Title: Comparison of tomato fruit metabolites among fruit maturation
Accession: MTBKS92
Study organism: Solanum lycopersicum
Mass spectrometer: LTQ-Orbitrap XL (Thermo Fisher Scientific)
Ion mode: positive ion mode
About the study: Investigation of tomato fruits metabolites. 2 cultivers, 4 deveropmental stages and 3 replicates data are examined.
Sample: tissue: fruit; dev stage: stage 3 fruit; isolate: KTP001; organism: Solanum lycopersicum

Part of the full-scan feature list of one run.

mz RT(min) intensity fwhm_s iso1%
190.050 25.99 5.8e4 31 -
190.037 25.99 5.6e4 26 -
190.044 25.99 5.6e4 24 -
544.740 25.99 5.2e4 5 -
115.174 25.99 4.9e4 8 -
121.101 25.99 4.3e4 80 -
190.026 25.99 4.3e4 26 -
198.418 25.99 4.2e4 21 -
213.112 25.99 4.2e4 63 -
144.601 25.99 4.1e4 10 -
578.138 25.99 3.9e4 5 89
223.060 25.99 3.8e4 10 -
190.100 25.99 3.7e4 24 -
790.459 25.99 3.5e4 10 -
740.458 26.01 3.0e5 11 47
1068.072 26.01 2.8e5 10 26
487.166 26.01 2.2e5 11 14
560.237 26.01 1.9e5 20 -
241.071 26.01 1.9e5 11 12
115.039 26.01 1.7e5 11 -
517.780 26.01 1.7e5 10 66
355.727 26.01 1.6e5 10 30
451.759 26.01 1.5e5 10 45
1068.580 26.01 1.0e5 10 74
710.447 26.01 9.5e4 8 -
578.195 26.01 9.0e4 10 -
1101.696 26.01 8.0e4 29 -
358.171 26.01 7.4e4 13 52
190.047 26.01 6.5e4 26 -
190.041 26.01 6.4e4 22 -
190.062 26.01 6.4e4 26 -
190.068 26.01 6.2e4 24 -
190.032 26.01 5.9e4 21 -
190.074 26.01 5.7e4 24 -
190.070 26.01 5.6e4 29 -
190.077 26.01 5.6e4 24 -
555.260 26.01 5.5e4 16 -
417.336 26.01 5.1e4 19 -
553.267 26.01 4.9e4 5 -
190.029 26.01 4.9e4 24 -
